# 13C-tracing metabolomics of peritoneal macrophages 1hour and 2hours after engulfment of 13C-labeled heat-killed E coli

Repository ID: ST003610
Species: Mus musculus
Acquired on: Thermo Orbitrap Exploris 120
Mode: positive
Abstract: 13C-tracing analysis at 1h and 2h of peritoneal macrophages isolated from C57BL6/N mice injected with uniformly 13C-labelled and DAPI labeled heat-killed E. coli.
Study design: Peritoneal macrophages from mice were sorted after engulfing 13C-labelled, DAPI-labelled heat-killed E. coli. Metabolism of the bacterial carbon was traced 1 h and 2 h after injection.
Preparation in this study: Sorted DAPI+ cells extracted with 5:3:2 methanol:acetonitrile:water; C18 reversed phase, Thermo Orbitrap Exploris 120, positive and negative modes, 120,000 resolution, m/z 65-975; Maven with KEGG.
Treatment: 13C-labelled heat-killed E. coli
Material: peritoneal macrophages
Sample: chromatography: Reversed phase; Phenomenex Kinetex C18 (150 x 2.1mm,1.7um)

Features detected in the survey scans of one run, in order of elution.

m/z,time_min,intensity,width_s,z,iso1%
322.993,0.80,2.2e5,16,-,-
100.014,0.80,9.1e4,56,-,-
113.017,0.80,7.9e4,26,-,-
341.003,0.80,9.6e4,16,-,-
100.510,0.80,6.0e5,5,-,-
186.981,0.80,9.7e4,55,-,-
151.035,0.80,8.9e4,56,-,-
327.059,0.80,8.7e4,4,-,-
119.528,0.80,6.3e4,29,-,-
190.988,0.81,1.6e5,12,-,-
234.153,0.81,7.2e4,11,-,-
99.014,0.81,6.9e4,2,-,-
108.518,0.82,9.8e4,13,-,-
81.521,0.82,7.0e5,6,-,-
125.986,0.82,2.0e5,58,-,-
405.009,0.82,8.3e4,10,-,-
214.004,0.82,8.0e4,12,-,-
102.034,0.83,5.2e5,4,-,-
173.980,0.83,6.4e4,11,-,-
111.020,0.83,1.0e6,10,-,-
142.967,0.83,5.4e4,14,-,-
158.961,0.84,4.3e5,3,-,-
99.014,0.84,9.6e4,1,-,-
128.951,0.84,1.9e5,53,-,-
101.509,0.84,9.7e4,18,-,-
188.107,0.84,1.2e5,4,-,-
169.977,0.84,1.1e5,54,-,-
170.982,0.84,7.4e4,14,-,-
184.986,0.85,2.2e5,55,-,-
238.928,0.85,5.8e4,21,-,-
90.009,0.85,5.6e4,2,-,-
110.020,0.85,3.8e5,6,-,-
161.597,0.86,1.4e5,4,2,17
322.187,0.86,5.9e4,4,-,-
121.065,0.86,1.6e5,62,-,-
233.150,0.87,5.4e5,12,-,-
221.095,0.87,2.1e5,12,-,-
91.113,0.87,5.6e4,9,-,-
269.088,0.88,3.8e5,10,1,12
99.014,0.88,8.0e4,3,-,-
138.122,0.88,4.6e5,11,-,-
176.038,0.88,1.9e5,10,-,-
133.099,0.88,7.9e4,4,-,-
136.115,0.88,6.6e4,8,-,-
477.104,0.89,1.0e5,8,-,-
154.967,0.89,9.0e4,53,-,-
71.029,0.89,5.8e4,7,-,-
371.020,0.89,6.7e4,31,-,-
291.070,0.90,1.9e5,6,-,-
115.964,0.90,1.0e5,53,-,-
99.014,0.90,9.0e4,2,-,-
237.090,0.90,1.5e5,9,-,-
156.991,0.91,6.8e4,52,-,-
89.507,0.92,9.7e5,4,-,-
101.096,0.92,9.3e4,53,-,-
182.962,0.92,8.4e4,54,-,-
85.084,0.92,7.5e4,24,-,-
87.081,0.92,1.3e5,52,-,-
126.972,0.92,8.9e4,53,-,-
264.101,0.92,7.7e4,9,-,-
110.020,0.93,4.5e5,2,-,-
141.114,0.93,2.4e5,2,-,-
133.099,0.93,7.7e4,5,-,-
110.522,0.93,5.3e4,1,-,-
89.507,0.93,1.0e6,2,-,-
239.103,0.93,3.3e5,7,-,-
102.034,0.94,5.4e5,6,-,-
134.109,0.94,6.3e4,7,-,-
90.008,0.94,5.4e4,4,-,-
80.050,0.95,7.4e4,7,-,-
278.117,0.95,1.0e5,9,-,-
100.510,0.96,5.8e5,2,-,-
141.114,0.96,2.5e5,12,-,-
261.145,0.97,4.9e5,7,-,-
158.003,0.97,3.0e5,55,-,-
403.867,0.97,1.1e5,2,3,91
266.148,0.97,8.2e4,3,-,-
90.009,0.97,6.5e4,4,-,-
89.507,0.98,1.1e6,2,-,-
203.139,0.98,7.3e5,4,-,-
90.507,0.98,2.7e5,58,-,-
384.860,0.98,8.7e4,2,3,51
251.106,0.98,8.4e4,5,-,-
158.586,0.98,5.8e4,4,-,-
173.078,0.99,1.3e5,9,-,-
204.142,0.99,7.4e4,8,-,-
176.013,0.99,7.0e4,24,-,-
89.507,1.00,1.2e6,2,-,-
218.139,1.00,1.0e6,6,1,12
151.097,1.00,6.1e4,8,-,-
110.020,1.00,6.0e5,4,-,-
102.034,1.00,6.0e5,7,-,-
215.139,1.00,1.2e5,11,-,-
513.262,1.00,6.7e4,14,-,-
262.148,1.00,6.7e4,6,-,-
167.999,1.01,5.8e4,51,-,-
90.008,1.01,5.7e4,1,-,-
280.129,1.02,1.9e5,6,-,-
110.522,1.02,6.3e4,4,-,-
303.145,1.02,9.1e4,6,-,-
230.620,1.02,5.3e4,4,-,-
269.113,1.03,3.8e5,6,1,13
175.613,1.03,5.6e4,4,-,-
294.181,1.03,6.1e4,5,-,-
81.521,1.04,9.0e5,14,-,-
89.008,1.04,8.3e4,33,-,-
100.011,1.04,8.8e4,57,-,-
296.124,1.04,6.8e4,7,-,-
110.522,1.05,6.6e4,2,-,-
82.537,1.06,7.7e5,52,-,-
94.045,1.07,2.6e5,57,-,-
287.171,1.07,7.1e4,5,2,27
90.008,1.07,6.6e4,4,-,-
247.111,1.07,6.6e4,10,-,-
102.536,1.07,5.8e4,11,-,-
81.521,1.07,8.9e5,1,-,-
110.020,1.08,7.0e5,5,-,-
253.118,1.08,1.2e6,9,1,14
111.020,1.08,9.9e5,12,-,-
100.510,1.08,6.0e5,27,-,-
310.140,1.08,1.3e5,9,1,17
84.081,1.09,1.2e6,2,-,-
160.076,1.09,1.0e5,9,-,-
110.522,1.10,6.3e4,2,-,-
109.023,1.10,6.4e4,11,-,-
102.034,1.11,6.0e5,7,-,-
81.521,1.11,9.6e5,2,-,-
322.187,1.11,7.9e4,10,-,-
90.009,1.12,1.0e5,18,-,-
294.145,1.12,2.5e5,11,1,18
110.542,1.12,9.5e4,53,-,-
283.129,1.12,9.3e4,9,1,17
217.155,1.13,3.3e5,12,-,-
110.522,1.16,7.3e4,6,-,-
201.008,1.16,2.3e5,45,-,-
172.956,1.16,8.6e4,47,-,-
181.996,1.18,6.2e4,44,-,-
81.521,1.19,8.9e5,4,-,-
114.074,1.19,8.8e4,52,-,-
235.111,1.19,6.7e4,13,-,-
111.550,1.19,5.5e4,41,-,-
267.134,1.21,2.3e5,12,-,-
110.522,1.21,8.2e4,2,-,-
99.531,1.21,3.1e5,36,-,-
367.150,1.21,8.1e4,12,-,-
110.020,1.22,7.2e5,4,-,-
176.972,1.23,4.0e5,23,-,-
130.967,1.23,1.8e5,45,-,-
87.004,1.23,1.6e5,37,-,-
186.956,1.24,5.6e5,28,-,-
223.988,1.24,4.1e5,35,-,-
70.013,1.24,3.7e5,52,-,-
148.977,1.24,1.8e5,43,-,-
281.113,1.24,7.4e4,12,-,-
159.965,1.24,6.6e4,38,-,-
77.999,1.28,9.8e4,33,-,-
81.521,1.29,9.2e5,4,-,-
156.966,1.30,1.0e5,43,-,-
176.972,1.31,4.0e5,6,-,-
73.532,1.31,1.4e5,53,-,-
81.521,1.31,8.8e5,2,-,-
111.020,1.31,8.4e5,2,-,-
120.081,1.31,6.8e5,16,-,-
141.959,1.31,4.4e5,46,-,-
113.964,1.31,4.2e5,50,-,-
223.988,1.31,4.2e5,8,-,-
171.993,1.31,2.7e5,44,1,5
83.038,1.31,7.7e4,8,-,-
79.018,1.32,5.2e5,53,-,-
223.064,1.32,8.7e4,54,-,-
167.090,1.33,6.1e5,16,1,5
159.969,1.34,2.1e5,42,-,-
131.974,1.34,1.2e5,42,-,-
175.116,1.34,1.1e5,13,-,-
121.084,1.34,6.1e4,13,-,-
236.939,1.34,5.4e4,39,-,-
118.086,1.34,2.1e5,30,1,7
195.993,1.34,1.9e5,53,-,-
166.089,1.34,1.1e5,2,-,-
81.521,1.35,8.5e5,3,-,-
202.078,1.35,7.1e5,5,-,-
184.485,1.36,7.8e4,58,-,-
182.985,1.36,4.8e5,47,1,5
88.509,1.36,8.6e4,43,-,-
68.994,1.37,6.6e4,28,-,-
97.515,1.37,1.8e5,44,-,-
219.134,1.38,9.0e5,7,-,-
176.013,1.38,7.2e4,30,-,-
99.513,1.39,1.1e6,1,-,-
91.028,1.39,1.3e5,56,-,-
113.024,1.39,5.3e4,11,-,-
224.988,1.39,6.2e4,56,-,-
425.215,1.40,8.6e4,48,-,-
202.078,1.40,7.0e5,16,-,-
99.014,1.40,1.9e5,42,-,-
118.528,1.41,1.1e5,42,-,-
81.521,1.42,9.0e5,3,-,-
110.522,1.42,7.2e4,22,-,-
83.038,1.42,6.3e4,8,-,-
81.521,1.46,8.4e5,3,-,-
